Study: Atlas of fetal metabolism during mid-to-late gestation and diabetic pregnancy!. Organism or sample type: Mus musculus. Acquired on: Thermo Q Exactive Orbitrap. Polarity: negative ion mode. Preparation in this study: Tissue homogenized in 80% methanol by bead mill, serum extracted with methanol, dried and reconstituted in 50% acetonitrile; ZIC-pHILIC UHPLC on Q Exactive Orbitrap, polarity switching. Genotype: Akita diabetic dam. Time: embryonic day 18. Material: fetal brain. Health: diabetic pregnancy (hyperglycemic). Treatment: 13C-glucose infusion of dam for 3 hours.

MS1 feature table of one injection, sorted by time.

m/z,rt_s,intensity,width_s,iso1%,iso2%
278.033,440,7.8e4,42,-,-
351.123,440,7.5e4,21,-,-
767.242,440,6.5e4,15,-,-
88.061,443,2.2e5,18,-,-
562.176,443,2.2e5,12,-,-
71.012,443,2.2e5,33,-,-
130.100,443,2.1e5,21,-,-
152.043,443,1.9e5,24,-,-
392.199,443,1.7e5,12,-,-
238.019,443,1.5e5,33,-,-
337.088,443,1.5e5,30,-,-
130.065,443,1.5e5,18,-,-
366.066,443,1.3e5,18,-,-
304.078,443,1.3e5,18,-,-
129.037,443,1.3e5,18,-,-
228.080,443,1.2e5,21,-,-
322.020,443,1.1e5,24,-,-
349.064,443,1.1e5,15,-,-
322.088,443,1.0e5,15,-,-
316.144,443,9.7e4,18,-,-
89.036,443,9.2e4,15,-,-
150.077,443,9.0e4,21,-,-
321.104,443,8.8e4,24,-,-
299.981,443,8.6e4,18,-,-
183.030,443,7.4e4,24,-,-
145.036,443,7.3e4,18,-,-
311.061,443,7.1e4,18,-,-
85.999,443,5.8e4,30,-,-
73.567,443,5.8e4,24,-,-
313.134,443,5.7e4,15,-,-
72.991,443,4.3e4,24,-,-
146.058,446,2.3e5,21,-,-
88.048,446,2.1e5,21,-,-
130.078,446,2.0e5,21,-,-
121.039,446,1.4e5,39,-,-
298.112,446,1.1e5,15,-,-
73.568,446,1.1e5,18,-,-
125.016,446,1.1e5,18,-,-
838.130,446,1.0e5,15,-,-
131.033,446,1.0e5,48,-,-
201.019,446,1.0e5,18,-,-
83.012,446,9.7e4,21,-,-
325.124,446,8.1e4,15,-,-
413.155,446,5.9e4,27,-,-
113.034,449,2.3e5,27,-,-
119.033,449,1.9e5,72,-,-
167.042,449,1.6e5,21,-,-
130.045,449,1.6e5,15,-,-
125.034,449,1.1e5,15,-,-
143.033,449,7.6e4,51,-,-
118.040,449,7.0e4,18,-,-
351.228,449,7.0e4,18,-,-
145.084,449,6.4e4,15,-,-
147.086,449,4.4e4,15,-,-
378.071,452,1.4e5,30,-,-
253.001,452,1.3e5,39,-,-
365.134,452,1.2e5,24,-,-
305.930,452,8.7e4,21,-,-
351.130,452,8.6e4,15,-,-
302.099,452,6.5e4,51,-,-
376.099,452,5.8e4,15,-,-
163.060,452,5.5e4,12,-,-
196.027,452,5.1e4,18,-,-
184.932,452,3.7e4,21,-,-
766.105,455,1.6e5,18,27,-
471.103,455,1.4e5,21,-,-
150.057,455,1.0e5,9,-,-
188.102,455,9.7e4,15,-,-
219.069,455,8.1e4,21,-,-
556.103,455,7.2e4,15,-,-
321.129,455,5.8e4,21,-,-
417.093,455,4.1e4,18,-,-
437.018,455,3.4e4,12,-,-
218.066,458,2.1e5,30,-,-
411.073,458,1.4e5,21,-,-
393.047,458,1.4e5,21,-,-
146.022,458,1.3e5,33,-,-
254.697,458,1.2e5,21,-,-
481.098,458,8.7e4,15,-,-
129.539,458,6.3e4,30,-,-
265.019,458,5.4e4,18,-,-
394.098,458,5.0e4,15,-,-
384.049,458,3.7e4,15,-,-
306.104,458,3.4e4,12,-,-
94.969,458,2.7e4,89,-,-
613.158,461,1.8e5,15,-,-
264.108,461,1.6e5,24,-,-
593.141,461,1.6e5,15,42,-
133.051,461,1.1e5,231,-,-
168.023,461,9.3e4,27,-,-
153.531,461,7.4e4,27,-,-
220.072,461,6.7e4,18,-,-
182.899,461,6.5e4,27,-,-
468.110,461,6.5e4,15,-,-
176.020,461,6.2e4,12,-,-
76.519,461,6.0e4,21,-,-
130.999,461,6.0e4,24,-,-
130.086,461,5.6e4,123,-,-
221.076,461,5.3e4,12,-,-
143.045,461,5.2e4,18,-,-
293.042,461,4.2e4,12,-,-
191.047,461,4.1e4,15,-,-
313.127,464,2.3e5,21,-,-
306.094,464,2.1e5,21,-,-
339.062,464,2.0e5,18,-,-
291.076,464,2.0e5,24,-,-
323.080,464,2.0e5,18,-,-
324.083,464,2.0e5,18,35,-
306.090,464,1.9e5,21,-,-
148.031,464,1.8e5,18,-,-
307.113,464,1.8e5,24,-,-
272.088,464,1.6e5,27,-,-
444.170,464,1.3e5,18,-,-
328.057,464,1.3e5,21,-,-
353.071,464,1.3e5,18,-,-
328.127,464,1.3e5,21,-,-
614.156,464,1.1e5,18,-,-
263.008,464,9.4e4,24,-,-
306.099,464,7.9e4,15,-,-
135.539,464,7.3e4,24,-,-
276.109,464,6.0e4,18,-,-
295.093,464,4.8e4,12,-,-
185.055,464,4.4e4,24,-,-
355.077,464,4.2e4,21,-,-
95.960,467,1.6e5,12,-,-
340.078,467,1.6e5,18,-,-
165.057,467,1.5e5,18,-,-
214.081,467,1.4e5,21,-,-
225.098,467,1.1e5,21,-,-
271.059,467,1.0e5,18,-,-
306.012,467,8.4e4,24,-,-
99.044,467,8.0e4,24,-,-
358.090,467,6.2e4,21,-,-
204.050,467,6.1e4,12,-,-
475.144,467,6.0e4,15,-,-
286.113,467,5.0e4,18,-,-
236.030,467,4.7e4,21,-,-
303.031,467,3.9e4,21,-,-
147.042,470,2.3e5,15,-,-
469.124,470,2.0e5,18,24,-
145.996,470,1.8e5,30,-,-
96.957,470,1.7e5,15,-,-
105.064,470,1.5e5,21,-,-
148.046,470,1.3e5,15,-,-
96.993,470,1.3e5,18,-,-
247.092,470,1.0e5,21,-,-
146.018,470,8.4e4,18,-,-
429.103,470,8.2e4,18,-,-
170.033,470,8.2e4,27,-,-
293.098,470,7.7e4,21,-,-
169.030,470,7.3e4,30,-,-
146.034,470,7.2e4,27,-,-
454.125,470,7.1e4,18,-,-
102.043,470,6.8e4,21,-,-
102.066,470,6.4e4,18,-,-
151.011,470,6.1e4,27,-,-
149.034,470,5.2e4,15,-,-
148.076,470,4.6e4,15,-,-
161.022,470,4.5e4,15,-,-
215.045,470,4.2e4,12,-,-
363.107,470,4.0e4,12,-,-
322.068,470,3.9e4,12,-,-
357.132,470,3.9e4,21,-,-
173.055,470,3.8e4,15,-,-
140.070,470,3.6e4,45,-,-
292.067,470,3.6e4,21,-,-
228.063,473,2.2e5,21,-,-
174.021,473,1.6e5,27,-,-
361.100,473,1.6e5,15,-,-
98.972,473,1.4e5,21,-,-
182.991,473,1.3e5,55,-,-
112.039,473,1.1e5,12,-,-
245.055,473,1.0e5,21,-,-
226.047,473,9.8e4,24,-,-
544.166,473,8.8e4,15,-,-
315.079,473,7.4e4,15,-,-
180.951,473,7.4e4,21,-,-
661.235,473,6.8e4,12,-,-
659.228,473,6.2e4,15,-,-
242.079,473,5.4e4,18,-,-
250.092,473,5.3e4,18,-,-
84.044,473,5.3e4,18,-,-
184.987,473,5.2e4,52,-,-
138.979,473,2.7e4,15,-,-
365.123,476,2.1e5,15,-,-
147.042,476,1.9e5,18,-,-
96.958,476,1.9e5,15,-,-
96.979,476,1.6e5,15,-,-
244.071,476,1.6e5,18,-,-
243.959,476,1.5e5,24,-,-
154.026,476,1.4e5,27,-,-
148.072,476,1.4e5,15,-,-
294.050,476,9.8e4,18,-,-
308.061,476,6.3e4,24,-,-
476.163,476,6.2e4,12,-,-
102.066,476,5.7e4,15,-,-
660.231,476,5.5e4,12,-,-
548.188,476,5.4e4,15,-,-
136.041,476,4.7e4,21,-,-
317.087,476,4.3e4,15,-,-
96.955,476,3.9e4,12,-,-
147.023,476,3.9e4,18,-,-
185.026,476,3.6e4,73,-,-
132.055,476,3.3e4,15,-,-
244.018,479,1.8e5,21,-,-
96.942,479,1.5e5,15,-,-
343.090,479,1.3e5,21,-,-
148.002,479,1.1e5,24,-,-
147.000,479,1.1e5,24,-,-
244.096,479,1.0e5,21,-,-
423.028,479,5.0e4,24,-,-
184.933,479,4.8e4,55,-,-
238.108,479,3.7e4,46,-,-
290.099,479,2.7e4,22,-,-
71.012,482,1.2e5,22,-,-
182.937,482,1.1e5,45,-,-
132.013,482,1.1e5,24,-,-
182.955,482,9.3e4,146,-,-
357.153,482,9.2e4,16,-,-
131.988,482,9.1e4,28,-,-
389.095,482,7.4e4,18,-,-
267.071,482,7.2e4,21,-,-
572.160,482,5.5e4,15,-,-
664.188,482,4.7e4,13,-,-
133.026,482,4.6e4,22,-,-
482.119,482,4.6e4,12,-,-
284.266,482,4.0e4,92,-,-
468.128,482,3.9e4,31,-,-
132.008,482,3.1e4,19,-,-
128.070,482,2.3e4,37,-,-
334.124,485,2.3e5,21,19,-
315.095,485,2.3e5,21,26,19
178.053,485,2.1e5,24,-,-
532.153,485,1.4e5,15,-,-
382.099,485,6.3e4,16,-,-
673.207,485,6.0e4,13,-,-
343.075,485,4.1e4,19,-,-
93.016,485,3.1e4,46,-,-
379.087,485,2.7e4,16,-,-
70.028,485,2.4e4,12,-,-
174.027,488,2.3e5,24,-,-
166.028,488,1.8e5,22,-,-
174.004,488,1.6e5,15,-,-
196.021,488,1.6e5,25,-,-
371.069,488,1.4e5,16,-,-
174.076,488,6.9e4,22,-,-
283.097,488,5.5e4,22,-,-
236.076,488,5.1e4,19,-,-
243.097,488,4.6e4,12,-,-
301.064,488,4.6e4,18,-,-
385.127,488,3.8e4,16,-,-
72.007,488,3.1e4,21,-,-
246.960,488,2.6e4,53,-,-
86.023,488,2.0e4,22,-,-
475.095,488,2.0e4,12,-,-
329.059,491,1.2e5,19,36,-
132.068,491,9.9e4,24,-,-
154.011,491,8.6e4,22,-,-
397.128,491,7.6e4,28,-,-
116.045,491,7.4e4,19,-,-
287.049,491,4.0e4,15,-,-
304.077,491,3.1e4,16,-,-
281.267,491,2.1e4,46,-,-
132.012,494,1.4e5,28,-,-
662.145,494,7.6e4,12,-,-
368.035,494,6.5e4,12,-,-
620.135,494,6.5e4,16,-,-
172.957,494,6.1e4,83,-,-
162.039,494,5.6e4,37,-,-
326.024,494,4.7e4,12,-,-
260.022,494,4.5e4,22,-,-
318.058,494,4.2e4,16,-,-
308.098,494,3.6e4,15,-,-
159.028,494,3.6e4,19,-,-
190.989,494,3.4e4,12,-,-
268.085,494,2.9e4,16,-,-
304.060,494,2.7e4,16,-,-
105.934,494,2.7e4,43,-,-
307.053,497,1.0e5,16,-,-
305.046,497,1.0e5,16,-,-
478.088,497,8.9e4,15,-,-
354.071,497,8.9e4,16,-,-
306.050,497,8.1e4,16,-,-
549.098,497,7.5e4,19,-,-
659.111,497,6.2e4,12,-,-
558.062,497,6.1e4,22,-,-
193.024,497,5.2e4,52,-,-
191.046,497,3.6e4,12,-,-
142.049,497,3.2e4,96,-,-
245.032,497,2.1e4,16,-,-
429.056,500,2.3e5,19,9,-
229.011,500,2.0e5,22,-,-
346.030,500,1.3e5,19,-,-
192.987,500,1.1e5,19,-,-
248.983,500,9.0e4,19,-,-
182.954,500,8.3e4,37,-,-
203.066,500,8.0e4,22,-,-
341.108,500,6.9e4,31,-,-
171.064,500,6.3e4,25,-,-
274.104,500,6.2e4,15,-,-
194.011,500,4.0e4,16,-,-
190.948,500,3.5e4,25,-,-
409.041,500,3.3e4,16,-,-
162.022,500,3.3e4,16,-,-
74.992,500,2.5e4,53,-,-
495.040,503,2.0e5,16,-,-
366.042,503,1.8e5,19,-,-
384.052,503,1.5e5,19,-,-
229.082,503,1.2e5,22,-,-
130.021,503,1.1e5,40,-,-
183.028,503,1.1e5,122,-,-
150.993,503,9.9e4,28,-,-
498.074,503,9.3e4,16,-,-
224.022,503,8.2e4,19,-,-
390.980,503,5.2e4,22,-,-
147.075,503,4.7e4,37,-,-
191.088,503,4.5e4,15,-,-
427.052,503,4.2e4,22,-,-
225.026,503,3.4e4,13,-,-
134.959,503,2.7e4,41,-,-
186.112,503,2.4e4,41,-,-
789.137,503,2.0e4,13,-,-
249.149,503,2.0e4,40,-,-
515.053,506,1.9e5,16,21,-
533.064,506,1.5e5,16,-,-
628.054,506,1.3e5,16,27,-
362.030,506,8.3e4,16,-,-
598.033,506,8.3e4,13,-,-
313.003,506,7.6e4,22,-,-
498.051,506,4.9e4,13,-,-
326.037,506,4.8e4,13,-,-
345.009,506,4.2e4,16,-,-
94.991,506,4.2e4,55,-,-
305.543,506,4.0e4,15,-,-
280.022,506,3.7e4,13,-,-
232.009,506,3.6e4,13,-,-
294.992,506,3.0e4,22,-,-
131.023,506,2.7e4,25,-,-
190.990,506,2.5e4,31,-,-
247.048,506,2.0e4,19,-,-
298.023,510,1.9e5,40,-,-
379.027,510,1.9e5,16,20,-
258.037,510,1.9e5,22,-,-
448.002,510,1.9e5,15,-,-
316.033,510,1.5e5,19,-,-
171.040,510,1.4e5,22,-,-
637.056,510,1.2e5,12,-,-
192.017,510,1.0e5,16,-,-
319.042,510,1.0e5,16,-,-
189.050,510,8.8e4,19,-,-
750.056,510,7.9e4,12,-,-
147.010,510,5.4e4,25,-,-
400.054,510,3.4e4,19,-,-
637.107,510,2.5e4,12,-,-
94.954,510,2.1e4,37,-,-
290.967,513,1.8e5,22,-,-
168.989,513,1.8e5,19,-,-
73.028,513,1.7e5,22,-,-
853.049,513,1.6e5,12,27,-
361.016,513,1.3e5,15,-,-
503.998,513,1.0e5,19,-,-
447.989,513,8.6e4,22,26,-
166.013,513,7.1e4,22,-,-
431.037,513,6.6e4,22,-,-
116.984,513,5.7e4,22,-,-
106.506,513,4.1e4,19,-,-
616.147,513,3.8e4,15,-,-
251.003,513,3.7e4,22,-,-
339.056,513,3.6e4,22,-,-
191.996,513,2.9e4,25,-,-
91.021,513,2.7e4,68,-,-
118.008,513,2.2e4,13,-,-
191.048,513,2.2e4,25,-,-
182.976,513,1.7e4,31,-,-
127.013,513,1.6e4,16,-,-
708.058,516,2.1e5,19,20,-
243.026,516,2.1e5,22,-,-
115.049,516,1.4e5,31,-,-
212.506,516,1.3e5,19,-,-
464.046,516,1.2e5,19,-,-
193.027,516,1.1e5,34,-,-
589.023,516,8.7e4,13,-,-
425.924,516,6.8e4,28,-,-
312.024,516,6.6e4,16,-,-
351.046,516,6.3e4,15,-,-
426.248,516,5.9e4,19,-,-
730.040,516,5.6e4,12,-,-
202.071,516,5.2e4,31,-,-
131.024,516,5.0e4,15,-,-
74.031,516,4.6e4,19,-,-
147.022,516,4.4e4,12,-,-
147.008,516,4.3e4,40,-,-
232.496,516,3.1e4,15,-,-
100.011,516,2.8e4,22,-,-
404.058,516,2.2e4,28,-,-
114.956,516,1.9e4,19,-,-
849.077,519,1.5e5,15,-,-
398.129,519,1.5e5,22,20,-
139.987,519,1.1e5,22,-,-
96.976,519,8.8e4,68,-,-
